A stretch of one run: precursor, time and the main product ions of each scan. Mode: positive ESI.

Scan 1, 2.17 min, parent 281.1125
268.2589,0.84
268.0699,0.75
267.7605,0.12
267.7116,0.36
261.0427,0.75
260.0694,0.89
259.0754,0.94
249.0836,0.88
242.9873,0.44
240.0245,0.61
239.0420,0.59
236.9910,0.72
233.0919,0.25
232.0691,0.70
223.0925,0.61
223.0602,0.86
221.0407,0.80
201.0121,0.61
190.0215,0.81
188.9915,0.22
185.0751,0.67
177.1586,0.52
174.9011,0.70
172.1694,0.09
149.1005,0.91
135.0479,0.14
114.9632,0.56
105.0368,0.73
95.0903,1.00

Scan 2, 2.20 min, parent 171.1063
155.0688,0.51
152.4358,0.35
132.5318,0.81
130.0327,1.00
119.7075,0.06
113.8116,0.64

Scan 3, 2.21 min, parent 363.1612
363.1558,0.24
361.2288,0.22
360.1328,0.27
349.2861,0.26
347.6812,0.14
346.1578,0.24
345.1302,0.52
343.1068,0.85
325.1053,0.34
313.1077,0.07
298.1452,0.35
291.0983,0.40
283.0800,0.26
258.9503,0.18
251.1291,0.43
250.0846,0.27
247.1336,0.32
241.0737,0.26
221.0908,0.24
191.0763,0.33
185.0802,0.33
181.0486,1.00
176.0979,0.24
174.0966,0.37
167.0709,0.85
165.0019,0.34
164.9022,0.25
159.0944,0.30
153.0595,0.26
142.0251,0.09
138.0265,0.32
137.0603,0.43
116.0796,0.43
110.0743,0.40
75.8868,0.36

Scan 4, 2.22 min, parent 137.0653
137.0631,1.00
135.0848,0.41
128.9865,0.26
126.1342,0.06
122.0333,0.33
121.0394,0.48
107.0718,0.37
105.0694,0.49
81.9532,0.43

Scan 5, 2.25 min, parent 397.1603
395.2133,0.31
395.1585,0.67
395.1466,0.57
395.1341,0.59
385.7049,0.88
383.3907,0.57
381.0640,0.62
377.2316,0.53
376.2080,0.81
372.0623,0.91
368.8792,0.79
356.0732,0.45
350.8054,0.76
345.1331,1.00
345.0628,0.79
341.1664,0.52
338.2064,0.48
331.0712,0.67
304.1093,0.53
282.0732,0.60
279.0066,0.60
274.1876,0.60
272.1648,0.50
257.7317,1.00
255.1408,0.59
243.1299,0.81
211.0982,0.78
186.0754,0.90
167.0662,0.86

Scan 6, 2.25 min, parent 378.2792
376.2311,1.00
376.1771,0.37
375.2860,0.34
362.2093,0.28
361.1836,0.38
359.6836,0.48
337.1861,0.19
335.1027,0.44
332.1076,0.10
326.1289,0.54
320.2295,0.38
319.1762,0.36
318.2419,0.54
317.0997,0.40
306.2090,0.41
299.2597,0.36
298.1453,0.52
287.0854,0.28
281.1056,0.59
276.1122,0.40
273.0815,0.38
271.1542,0.56
270.6992,0.16
269.2082,0.13
250.0864,0.53
239.0511,0.31
199.1316,0.53
185.0804,0.59
112.0837,0.63
110.0723,0.41

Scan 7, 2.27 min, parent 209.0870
207.0669,0.75
194.0534,1.00
191.1370,0.78
187.0241,0.84
181.0952,0.73
179.0363,0.65
175.0907,0.89
163.1157,0.98
153.0828,0.47
107.0883,0.98

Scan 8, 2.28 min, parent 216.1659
214.1161,0.54
211.1157,0.53
200.1271,0.43
199.0983,1.00
195.1111,0.53
183.0986,0.33
174.9933,0.41
172.9730,0.67
168.0735,0.37
141.0709,0.83
139.0761,0.58
136.0882,0.77
135.0849,0.59
123.0820,0.53
109.1015,0.47
95.0476,0.42

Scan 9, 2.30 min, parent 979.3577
959.5651,0.18
949.4019,0.13
858.1165,0.13
851.3093,0.10
847.3132,0.11
757.3697,0.10
745.6295,0.13
740.2864,0.12
737.2087,0.16
731.8690,0.14
641.1127,0.10
637.1782,0.10
574.2711,0.11
505.9161,0.10
502.2567,0.13
502.1640,0.35
501.1582,1.00
500.3808,0.10
499.1573,0.10
461.7712,0.11
458.0289,0.10
433.9326,0.14
422.9714,0.12
400.0871,0.12
392.9107,0.14
370.9695,0.14
347.1357,0.15
327.8892,0.10
318.1216,0.12
317.1010,0.11
266.0181,0.13
245.2355,0.12
244.0496,0.13
236.0241,0.12
215.0492,0.11
177.0714,0.11

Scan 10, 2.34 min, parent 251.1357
249.1025,0.59
249.0774,0.59
243.1549,0.54
241.1142,0.58
232.0752,0.83
217.1936,0.49
215.0963,0.47
214.0871,0.75
197.1401,1.00
190.1396,0.51
182.8994,0.81
179.0763,0.90
176.1642,0.10
158.9691,0.66
151.0729,0.27
109.0933,0.47

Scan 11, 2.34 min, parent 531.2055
529.4691,0.07
529.2905,0.56
529.1887,1.00
528.1723,0.34
515.1382,0.42
512.1389,0.30
511.1936,0.26
502.1227,0.42
491.8919,0.09
489.1680,0.24
486.2541,0.40
466.1997,0.38
443.1216,0.34
443.0713,0.29
437.1096,0.11
433.0374,0.25
430.2218,0.21
402.7583,0.24
370.0921,0.42
359.1104,0.20
348.0491,0.25
341.1299,0.27
311.1211,0.30
295.0609,0.33
277.1087,0.21
272.0862,0.57
267.1158,0.37
226.0724,0.33
211.0724,0.31
201.9161,0.35
192.0405,0.23
154.0570,0.25

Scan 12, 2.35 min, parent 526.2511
523.8334,1.00
520.1051,0.61
512.3055,0.58
501.7749,0.56
490.8332,0.92
488.1517,0.71
468.0750,0.56
465.1733,0.68
465.0145,0.77
455.2050,0.82
443.0922,0.81
428.0451,0.58
393.1196,0.63
348.1419,0.71
347.1525,0.89
346.1286,0.71
337.0293,0.58
329.1190,0.55
319.0378,0.55
317.0858,0.66
317.0574,0.61
313.1539,0.87
312.1229,0.60
311.1462,0.71
301.1633,0.68
283.1427,0.90
275.1047,0.55
267.1254,0.73
253.1392,0.77
231.0849,0.55
229.1287,0.55
220.0685,0.58
211.0773,0.65
174.0915,0.56
167.0638,0.65
163.0726,0.58

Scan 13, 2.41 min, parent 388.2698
385.7048,0.11
372.2261,0.26
371.2255,1.00
370.9718,0.13
362.3569,0.11
354.0744,0.20
352.2120,0.11
339.3566,0.12
327.0028,0.11
306.0941,0.16
294.1384,0.18
276.9461,0.09
265.1712,0.16
265.0869,0.12
236.1400,0.18
226.1559,0.13
225.1455,0.15
224.1344,0.11
222.0803,0.16
220.1450,0.13
218.1829,0.17
208.1449,0.10
207.1365,0.12
207.0610,0.17
183.1200,0.18
177.1135,0.17
173.0740,0.08
167.0662,0.13
164.1059,0.17
149.0956,0.17
149.0567,0.17
149.0199,0.16
145.1011,0.18
135.1172,0.10
129.0701,0.12
112.0626,0.13

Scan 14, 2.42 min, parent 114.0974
114.0919,1.00

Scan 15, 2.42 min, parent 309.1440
307.2128,0.36
307.1544,0.33
307.1128,1.00
307.0867,0.43
293.1721,0.30
289.9993,0.16
289.8333,0.37
282.0765,0.31
275.1507,0.24
272.8776,0.27
251.0818,0.39
249.0685,0.45
249.0464,0.28
245.1105,0.38
243.1175,0.35
239.0418,0.22
229.0773,0.42
226.0931,0.48
212.2042,0.29
203.1252,0.20
196.0545,0.09
173.1500,0.34
137.0091,0.39
106.0734,0.27
98.9754,0.27

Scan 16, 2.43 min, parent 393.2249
391.2119,0.64
391.0544,0.48
390.2284,0.54
388.1476,0.58
381.0252,0.68
379.1745,0.57
364.7552,0.58
345.0887,0.51
341.9903,0.61
335.0518,0.46
326.1038,0.46
303.0864,0.42
279.1529,0.68
277.1847,0.72
273.0980,0.88
259.0209,0.55
243.0213,0.57
237.1135,0.54
237.0124,0.62
236.1064,0.64
213.1155,0.57
209.0805,1.00
192.9488,0.77
183.1120,0.61
182.0767,0.48
182.0176,0.55
177.0685,0.90
167.8801,0.58
167.0739,0.54
163.1284,0.84
163.0725,0.71
151.0410,0.67
149.0203,0.59
140.0635,0.68
119.0835,0.64
90.0474,0.46

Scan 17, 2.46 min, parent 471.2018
469.3846,0.30
469.2769,0.24
469.1602,1.00
462.8753,0.37
452.0936,0.21
447.1984,0.38
436.7600,0.21
434.1354,0.38
425.4057,0.34
425.1471,0.27
424.1096,0.26
424.0768,0.24
420.0048,0.28
414.2657,0.23
411.1042,0.22
411.0195,0.27
409.1375,0.32
401.0586,0.23
363.9841,0.21
314.9700,0.23
309.0994,0.22
291.0510,0.30
283.1401,0.53
283.1104,0.19
265.1389,0.30
257.0964,0.30
235.0862,0.26
229.1678,0.26
224.1136,0.41
217.9802,0.30
205.0984,0.30
176.1033,0.28
164.9815,0.29
163.0776,0.32
157.1052,0.31
133.9631,0.31

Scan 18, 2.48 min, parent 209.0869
207.1340,0.27
207.0952,0.33
195.0415,0.43
193.0870,0.29
191.9715,0.34
191.1341,0.33
191.1011,0.39
188.0733,0.41
183.1039,0.26
181.8055,0.38
181.1349,0.42
178.0609,0.37
177.0500,0.31
175.8393,0.31
175.0932,0.37
175.0616,0.41
168.9725,0.32
167.0636,0.31
166.8245,0.31
166.1261,0.32
163.0166,0.33
153.0557,0.35
151.1438,0.34
151.1144,0.49
151.0728,0.28
150.0960,0.31
149.0970,1.00
143.0301,0.34
125.0882,0.32
123.0798,0.35
118.9337,0.36
118.9011,0.48
118.0736,0.30
95.0825,0.26
87.0345,0.45

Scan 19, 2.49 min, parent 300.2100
298.1659,0.41
298.1178,0.22
297.9426,0.27
292.1384,0.23
285.2717,0.19
285.1203,0.35
283.1170,0.21
281.1882,0.18
262.0887,0.25
260.9719,0.19
259.0209,0.31
257.2393,0.26
253.0756,0.22
241.1016,0.22
239.2360,0.22
232.0447,0.21
209.1510,0.19
209.0819,0.19
199.0614,0.23
193.1368,1.00
193.0815,0.23
191.0681,0.21
175.1064,0.21
169.0967,0.18
167.1382,0.22
159.0933,0.30
143.1063,0.24
128.9887,0.24
123.0776,0.21
107.0801,0.20
98.0569,0.21

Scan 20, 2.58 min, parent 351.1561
349.1340,0.68
335.1539,0.82
326.1687,0.58
324.0659,0.52
291.0681,0.49
290.2334,0.29
289.7793,0.25
289.1597,0.55
288.0947,0.29
282.0834,0.85
253.0821,0.63
251.0726,0.49
250.1558,1.00
250.0866,0.20
243.0649,0.86
219.1129,0.85
205.9830,0.71
205.7974,0.68
197.1121,0.74
181.0658,0.60
171.1161,0.25
166.0903,0.46
159.1096,0.42
145.0293,0.83
136.0558,0.78
129.8650,0.74
110.9783,0.54
110.0724,0.91

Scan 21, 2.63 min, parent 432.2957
417.2633,0.14
416.2617,0.33
415.2532,1.00
415.2039,0.13
397.1508,0.09
392.1457,0.10
387.0314,0.12
381.1888,0.10
374.9126,0.11
369.0631,0.12
364.7137,0.10
361.2785,0.11
350.1129,0.11
343.1841,0.09
321.1315,0.10
314.0350,0.10
305.3255,0.11
297.0574,0.09
296.0738,0.09
285.1364,0.10
257.1142,0.10
251.0948,0.10
250.0867,0.12
241.9772,0.11
235.0986,0.10
221.1415,0.12
216.7950,0.09
215.1338,0.10
213.1215,0.12
211.0753,0.11
196.1244,0.10
194.0702,0.10
177.1187,0.32
169.0348,0.09
151.0418,0.12
133.0895,0.21

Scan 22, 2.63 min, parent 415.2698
413.2702,0.52
413.2136,0.42
413.1772,0.37
399.1322,1.00
376.1081,0.35
369.1396,0.63
364.1819,0.41
328.2640,0.40
327.2048,0.46
325.1668,0.21
325.1023,0.49
307.0946,0.57
302.1485,0.51
265.3174,0.27
244.0402,0.31
228.0667,0.61
226.9171,0.38
221.1415,0.36
217.1262,0.44
213.0518,0.40
211.0964,0.65
207.0813,0.44
205.0502,0.52
204.9818,0.37
203.1425,0.57
189.0546,0.68
182.0822,0.61
181.0525,0.61
177.1164,0.63
166.0981,0.38
162.0881,0.46
153.0214,0.23
133.0687,0.54
132.9723,0.65
119.0554,0.44
75.0364,0.37

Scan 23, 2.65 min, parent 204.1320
202.1451,0.10
200.0202,0.08
188.0979,0.11
188.0734,0.12
186.9642,0.13
186.1145,0.13
173.1396,0.07
169.1123,0.04
160.1279,0.13
159.1196,0.22
158.1180,1.00
158.0845,0.11
145.9270,0.11
143.1064,0.12
132.0924,0.08
127.0008,0.09
123.1174,0.13
112.1133,0.08
108.9997,0.13
105.9341,0.08
82.0146,0.07

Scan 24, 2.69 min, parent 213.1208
211.1618,0.48
211.1329,0.33
211.0896,0.42
197.1204,0.58
195.1221,0.40
195.0983,1.00
194.0644,0.57
185.0777,0.42
177.0923,0.27
175.1169,0.45
171.9814,0.36
170.9781,0.48
167.0794,0.57
155.0911,0.37
152.9671,0.29
141.0639,0.26
139.0784,0.43
133.0846,0.54
132.9744,0.36
86.1068,0.46

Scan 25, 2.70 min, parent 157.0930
155.0739,0.45
149.9644,0.45
144.0076,0.35
140.9552,0.44
139.0760,1.00
128.9503,0.43
117.0810,0.22
116.9798,0.13
111.0789,0.40
107.0266,0.44
97.9683,0.43
96.0552,0.43
95.0534,0.36

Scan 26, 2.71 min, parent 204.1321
202.1903,0.55
202.1718,0.55
194.0811,0.54
186.1107,0.33
185.0669,0.52
184.0801,0.38
170.0115,0.57
169.1200,0.33
159.0794,0.40
158.1896,0.15
158.1198,1.00
146.1025,0.12
144.0984,0.46
143.1087,0.41
137.0977,0.43
132.1015,0.47
126.0136,0.34
115.0506,0.43

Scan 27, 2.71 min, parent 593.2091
582.9829,0.55
581.3071,0.67
577.5945,0.49
575.1848,0.40
556.1503,0.37
547.6600,0.51
547.1246,0.37
535.4432,0.45
501.2353,0.48
499.2101,0.41
483.2831,0.69
471.2534,0.44
451.1588,0.68
442.0997,0.41
419.9884,0.56
399.1120,0.40
395.2055,0.43
382.1565,0.58
373.0726,0.45
361.1988,0.42
359.2083,0.45
351.1858,0.42
317.1423,0.44
309.1250,1.00
307.1273,0.45
301.0734,0.41
295.1633,0.56
291.0883,0.42
283.1104,0.38
281.0948,0.63
248.0795,0.43
233.0949,0.40
153.0607,0.45
138.0617,0.63
137.0597,0.89
129.0679,0.41

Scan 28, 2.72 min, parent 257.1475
255.1441,0.72
255.1218,0.65
253.0599,0.69
239.1004,0.51
237.0217,0.75
230.0272,0.97
221.9070,0.08
219.2248,0.62
219.2042,0.58
210.0270,0.28
209.1310,1.00
207.1413,0.82
206.2372,0.37
202.1479,0.71
197.0814,0.63
197.0478,0.32
195.0249,0.60
187.0241,0.40
186.9860,0.58
186.1790,0.63
185.0534,0.49
169.0942,0.52
163.1056,0.57
147.8493,0.69
145.1011,0.78
139.1183,0.62
122.8878,0.65
122.0641,0.51
117.0573,0.85
112.0500,0.65
111.0726,0.71
96.0319,0.51

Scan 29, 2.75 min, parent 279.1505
277.1154,0.37
277.0752,0.41
268.1577,0.24
259.0913,0.29
258.0865,0.36
251.1323,0.27
249.0897,0.32
243.1547,0.24
243.1112,0.30
240.0737,0.46
237.0889,1.00
232.0901,0.24
227.0876,0.41
226.0871,0.34
225.0909,0.71
223.0868,0.27
220.0682,0.46
219.0214,0.23
215.0868,0.30
215.0663,0.38
211.0733,0.94
208.0731,0.32
207.0953,0.38
199.0754,0.38
197.1231,0.37
192.0927,0.45
167.0764,0.33
160.8235,0.33
149.0251,0.38
146.0038,0.31
127.9646,0.37
121.0350,0.40
116.0603,0.35
115.0571,0.27
107.0461,0.40
95.0921,0.33

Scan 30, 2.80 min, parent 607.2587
605.5643,0.21
605.2208,1.00
603.8710,0.25
599.2731,0.28
589.7528,0.19
587.3195,0.20
585.0261,0.31
580.7403,0.27
572.6636,0.17
563.2210,0.21
546.2770,0.24
497.0996,0.20
468.3282,0.20
448.1578,0.30
422.6716,0.20
412.0807,0.20
405.1686,0.24
383.2071,0.21
365.1349,0.18
322.0551,0.21
315.0826,0.21
313.9497,0.25
307.1218,0.25
304.0812,0.17
283.1535,0.18
279.1359,0.23
264.0767,0.22
263.0784,0.20
250.1774,0.20
246.1583,0.20
245.1446,0.20
241.0488,0.21
237.0274,0.20
193.0536,0.29
159.1143,0.26
113.1099,0.27

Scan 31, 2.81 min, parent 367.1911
365.1951,0.72
365.1403,1.00
351.2300,0.32
351.2002,0.36
349.2003,0.40
338.1621,0.43
336.1414,0.43
329.0461,0.34
324.3305,0.22
323.1489,0.29
317.2057,0.23
315.9593,0.32
313.1462,0.37
312.1574,0.37
294.2166,0.35
292.8766,0.18
289.7754,0.29
283.1300,0.45
279.0960,0.46
273.1433,0.31
265.1612,0.35
251.1320,0.25
249.1397,0.37
240.1259,0.54
225.1572,0.29
223.1045,0.37
209.1191,0.36
204.8161,0.33
201.1246,0.42
201.0174,0.25
193.1228,0.35
166.0592,0.28
120.0779,0.40
106.1183,0.28
97.0661,0.43

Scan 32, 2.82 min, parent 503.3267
500.2013,0.38
499.2763,0.37
490.8941,0.31
472.0481,0.47
439.2292,0.26
435.2095,0.24
431.0843,0.23
417.1867,0.30
413.2896,0.25
389.1085,0.23
373.1876,0.25
350.1904,0.34
343.1060,0.22
322.1230,0.31
320.1010,0.23
290.0872,0.38
283.1703,0.26
275.0614,0.28
272.0140,0.26
265.1744,0.29
252.9646,0.25
244.0926,0.31
222.1395,0.37
215.7760,0.30
211.0547,0.29
207.0952,0.31
187.1463,0.26
181.0575,0.31
177.1157,1.00
175.1063,0.28
151.0409,0.24
136.9088,0.26
133.0878,0.28
128.0794,0.32
116.0688,0.34
95.0494,0.28

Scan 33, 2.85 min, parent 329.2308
327.2330,0.33
327.1466,0.42
313.1324,0.38
312.1225,0.44
311.1224,1.00
303.2872,0.42
298.0627,0.48
293.1187,0.34
291.1968,0.41
290.0953,0.56
277.0884,0.34
269.1362,0.44
269.0742,0.42
268.1642,0.39
267.2199,0.38
267.1468,0.44
265.1322,0.34
257.0962,0.51
253.1008,0.48
250.0485,0.34
237.0907,0.48
234.1472,0.32
225.0917,0.37
215.0109,0.69
211.0837,0.51
207.1325,0.42
192.1148,0.57
179.0708,0.52
156.0194,0.39
155.1010,0.48
154.0766,0.53
143.0919,0.44
141.0922,0.38
123.1194,0.53
116.9647,0.57
91.0662,0.61

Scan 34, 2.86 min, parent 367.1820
365.1936,0.96
365.1360,1.00
360.6881,0.39
351.2116,0.31
351.1371,0.30
349.1931,0.25
349.1671,0.28
324.1408,0.49
322.8415,0.45
322.0589,0.26
317.1031,0.30
315.1534,0.30
312.0662,0.23
307.1534,0.23
306.1393,0.41
296.1383,0.39
294.1076,0.41
291.0745,0.46
282.0864,0.30
264.0640,0.33
257.0483,0.39
249.1650,0.31
248.1294,0.39
247.9853,0.28
245.0793,0.47
241.1572,0.37
229.0381,0.26
209.1164,0.55
207.1182,0.39
205.0498,0.31
194.1337,0.34
188.0677,0.25
169.0759,0.28
153.0531,0.21
149.9253,0.25
147.1096,0.45

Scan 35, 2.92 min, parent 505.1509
502.1472,0.45
499.5343,0.36
496.8469,0.38
482.6528,0.33
476.8858,0.37
466.2806,0.35
462.9561,0.34
435.7328,0.37
427.7110,0.30
423.0835,0.42
409.2457,0.32
345.1180,0.80
343.0913,0.35
309.0851,0.42
293.1049,0.30
277.1314,0.32
262.1722,0.31
258.0735,0.32
251.0029,0.41
245.0792,0.40
237.0077,0.30
231.1693,0.44
213.1850,0.33
209.1504,1.00
192.0761,0.37
191.1413,0.34
189.0460,0.37
182.1302,0.36
182.0524,0.32
181.0506,0.53
156.0765,0.32
151.1118,0.40
145.0195,0.39
138.1013,0.37
137.0969,0.87
133.0993,0.55

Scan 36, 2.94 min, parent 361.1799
343.1552,0.40
333.1599,0.46
324.1550,0.57
317.1343,0.99
315.1294,0.41
314.1190,0.49
311.1206,0.40
308.0817,0.50
302.1064,0.55
299.1286,0.43
286.1115,0.84
285.1100,1.00
266.0954,0.42
259.1199,0.45
257.1210,0.50
257.0738,0.50
255.0706,0.43
249.0550,0.51
240.0735,0.41
225.0823,0.44
209.0846,0.42
208.1074,0.41
207.0923,0.50
205.0611,0.39
197.0666,0.39
192.9790,0.61
184.0880,0.42
181.0941,0.51
181.0468,0.43
180.0574,0.48
167.0690,0.42
166.0746,0.46
162.0979,0.41
162.0675,0.43
161.1037,0.53
122.8325,0.41

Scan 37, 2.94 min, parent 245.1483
243.2352,0.54
243.1173,0.84
243.0769,0.20
229.8820,0.43
229.1042,0.65
227.1276,1.00
213.8015,0.34
212.1460,0.47
211.1292,0.99
209.1652,0.14
209.1077,0.76
207.1410,0.62
207.0981,0.80
204.9927,0.55
200.0058,0.64
198.2142,0.51
197.1202,0.57
193.0564,0.16
189.0897,0.65
187.0238,0.91
171.0989,0.47
162.1182,0.85
161.0986,0.49
141.0850,0.54
135.0800,0.55
134.0689,0.61
125.0947,0.55
120.0779,0.11
112.0731,0.61
109.1035,0.66

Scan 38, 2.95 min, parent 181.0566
175.0983,0.08
165.1245,0.81
165.0836,0.42
165.0555,0.50
162.1106,0.84
161.8190,0.79
157.9942,0.81
146.0325,0.73
141.9728,0.65
141.9539,0.79
135.0130,0.71
134.1034,0.65
132.0511,1.00
124.0863,0.90
123.9688,0.74
123.0443,0.47
108.0190,0.58
97.9741,0.55
81.9712,0.73

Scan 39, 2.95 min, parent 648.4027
631.3602,1.00
617.3897,0.51
615.7096,0.48
592.1960,0.41
575.1047,0.38
561.1638,0.41
557.0604,0.40
464.1986,0.37
450.1951,0.39
438.1246,0.48
430.0890,0.45
383.2033,0.42
349.1235,0.46
339.1474,0.42
335.1862,0.52
325.1554,0.42
308.1041,0.55
305.1545,0.38
303.1276,0.43
299.0460,0.37
289.1085,0.42
276.0656,0.42
271.1051,0.49
267.1222,0.43
256.1461,0.38
253.0659,0.44
239.1463,0.40
205.8313,0.56
193.9866,0.53
181.0532,0.50
181.0381,0.38
156.0789,0.42
139.0712,0.42
133.0845,0.41
122.0551,0.53
92.0029,0.41

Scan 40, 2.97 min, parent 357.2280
352.3798,0.54
341.1330,0.44
339.2206,0.40
337.1017,0.55
336.2071,0.66
330.8246,0.71
325.1626,0.43
311.1141,0.42
301.0937,0.51
299.2112,0.46
297.2386,0.48
295.1766,0.42
279.1227,0.42
263.0752,0.40
258.1342,0.41
250.1537,1.00
245.1508,0.42
236.8988,0.52
229.1464,0.40
216.1207,0.66
206.0712,0.68
205.0883,0.56
205.0497,0.43
202.1024,0.41
195.0247,0.41
184.1339,0.58
181.0843,0.41
177.1160,0.42
167.0712,0.39
145.0458,0.48
143.0990,0.48
126.0559,0.48
114.0558,0.40
102.0880,0.40

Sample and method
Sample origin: Homo sapiens
Instrument: maXis
Method: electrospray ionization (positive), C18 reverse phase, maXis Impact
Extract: ethanol-water (1:1)
Clinical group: healthy
Material: skin swab
Dataset: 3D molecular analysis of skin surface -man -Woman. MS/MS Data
